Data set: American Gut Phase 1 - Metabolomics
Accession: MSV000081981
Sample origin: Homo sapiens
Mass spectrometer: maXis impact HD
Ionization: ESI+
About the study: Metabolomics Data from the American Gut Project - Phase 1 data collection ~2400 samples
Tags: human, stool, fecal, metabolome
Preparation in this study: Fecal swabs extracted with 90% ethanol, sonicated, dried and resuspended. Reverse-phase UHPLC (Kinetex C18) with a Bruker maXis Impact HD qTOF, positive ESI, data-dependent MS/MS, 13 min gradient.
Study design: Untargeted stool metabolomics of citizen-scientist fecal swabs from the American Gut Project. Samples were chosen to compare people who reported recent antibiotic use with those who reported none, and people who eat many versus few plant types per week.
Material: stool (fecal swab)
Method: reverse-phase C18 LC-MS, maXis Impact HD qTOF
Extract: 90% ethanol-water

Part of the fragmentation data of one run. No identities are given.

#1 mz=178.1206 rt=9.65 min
strong (>30%): 178.1225
medium (5-30%): 119.0487
weak (<5%): 160.0401 137.0302 136.0977 135.1008 135.0016 80.0442

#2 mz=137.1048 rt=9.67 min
strong (>30%): 137.1059
medium (5-30%): 97.0736 96.0770
weak (<5%): 122.0846 107.0753

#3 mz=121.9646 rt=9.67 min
strong (>30%): 122.0937 122.0716 121.9664

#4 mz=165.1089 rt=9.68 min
strong (>30%): 165.1127 124.0873
medium (5-30%): 148.0877 125.0787 83.0591
weak (<5%): 163.0859 120.0592

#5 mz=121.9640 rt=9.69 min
strong (>30%): 121.9643
medium (5-30%): 122.0665 121.0750

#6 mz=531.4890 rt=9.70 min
strong (>30%): 531.4870
medium (5-30%): 529.5300 529.4450 529.3787 529.3323 527.8423 489.2630 363.9306 319.9594 282.2807 273.9681 226.9484 178.0682 158.9606 117.0949 101.0707 90.9787 82.9461
weak (<5%): 511.3901 328.0034 119.0855 80.9464

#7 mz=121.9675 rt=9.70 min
strong (>30%): 121.9638 105.0703

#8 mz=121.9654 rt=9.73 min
strong (>30%): 121.9654
medium (5-30%): 83.0598

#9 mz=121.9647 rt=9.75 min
strong (>30%): 121.9657
medium (5-30%): 104.0459 83.0613

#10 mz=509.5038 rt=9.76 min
strong (>30%): 509.5086 254.2473
medium (5-30%): 507.3324 506.4076 506.3311 311.3074 306.0050 299.3096 283.2812 282.2975 282.2745 281.2963 272.2812 271.2663 253.2644 217.0856 203.0346 179.0811 169.1577 140.0689 99.1141 87.9798

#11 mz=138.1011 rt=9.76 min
strong (>30%): 138.1016
medium (5-30%): 97.0772

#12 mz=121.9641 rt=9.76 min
strong (>30%): 121.9670
medium (5-30%): 120.0782

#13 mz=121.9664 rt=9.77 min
strong (>30%): 121.9652
medium (5-30%): 107.0615 105.0702 83.0609

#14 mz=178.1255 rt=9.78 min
strong (>30%): 178.1233
medium (5-30%): 167.9483 119.0495 86.0510
weak (<5%): 161.0425 160.1093 150.0962 150.0670 149.0639 135.0465 95.0741 94.0632

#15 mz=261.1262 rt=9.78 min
strong (>30%): 178.1156 175.0617 90.9775
medium (5-30%): 259.1122 189.0782 151.1138

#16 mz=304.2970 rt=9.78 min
strong (>30%): 304.2978
medium (5-30%): 302.3082 267.2009 259.0480 251.1275 212.2311 185.0947 170.0282 168.9564 156.0786 155.9602 118.9673 104.0063 91.0535 90.9742 87.0436 83.0849

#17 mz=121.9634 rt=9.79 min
strong (>30%): 121.9658
medium (5-30%): 82.0512

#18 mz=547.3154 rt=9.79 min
strong (>30%): 479.3222
medium (5-30%): 547.3113 545.3652 544.4418 536.0892 496.2649 490.9931 480.9632 480.3318 479.2798 398.3077 382.9563 377.1774 331.3073 321.2338 311.1187 305.2487 281.2722 270.2930 257.1442 195.0606 158.0580

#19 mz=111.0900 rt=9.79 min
strong (>30%): 111.0904
medium (5-30%): 97.0085

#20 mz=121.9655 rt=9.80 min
strong (>30%): 121.9680
medium (5-30%): 108.0694

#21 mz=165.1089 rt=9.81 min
strong (>30%): 165.1113 124.0855
medium (5-30%): 149.1026 149.0847 148.0867 125.0845 110.0614 85.0474 84.0432 80.9439
weak (<5%): 149.0568 146.0670 123.0925

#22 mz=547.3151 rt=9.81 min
strong (>30%): 480.3297 479.3257
medium (5-30%): 547.3146 545.3687 545.3060 544.4527 544.3758 481.3376 479.2802 413.0240 386.9880 379.9206 318.9914 316.1790 311.1367 305.1376 303.8139 152.0062 151.0159 149.1313 142.9469 82.9502

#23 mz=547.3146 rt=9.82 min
strong (>30%): 479.3246
medium (5-30%): 547.3196 545.4072 545.3671 544.4022 480.3204 212.0432 101.0709
weak (<5%): 483.0105 480.1404 478.1504 460.1565 449.2887 416.9718 345.0458 306.2985 218.0810 213.1406 211.0357 165.0363 162.9973 110.9490

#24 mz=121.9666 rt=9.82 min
strong (>30%): 121.9682
medium (5-30%): 83.0599 82.0664

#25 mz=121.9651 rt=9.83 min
strong (>30%): 121.9657
medium (5-30%): 107.0711 103.9526

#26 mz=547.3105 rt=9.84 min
strong (>30%): 547.3054 479.3247
medium (5-30%): 545.5352 545.3806 535.5253 485.5898 480.3197 458.1051 437.1773 399.1795 378.9508 377.1198 335.2193 311.1349 233.0231 215.9978 158.9601 157.0749
weak (<5%): 541.9323 268.8134 211.0455 140.0672

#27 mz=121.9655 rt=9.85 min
strong (>30%): 121.9646
medium (5-30%): 83.0597

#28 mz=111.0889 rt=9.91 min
strong (>30%): 111.0903
weak (<5%): 109.5161

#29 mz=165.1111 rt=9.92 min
strong (>30%): 165.1111 124.0870
medium (5-30%): 148.0858 125.0687 107.0611 83.0602
weak (<5%): 153.9247 149.0659 147.0897 137.0738 134.0687 123.0906 123.0770 106.0690 81.0439 77.9828

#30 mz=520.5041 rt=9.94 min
strong (>30%): 479.3218
medium (5-30%): 518.3389 481.3472 480.3268 474.3351 462.9260 453.1169 352.2458 302.9431 265.2686 264.2640 261.7319 233.0298 226.9527 226.2498 211.0989 158.9638
weak (<5%): 518.5842 476.9217 311.1390 208.9038 157.1191
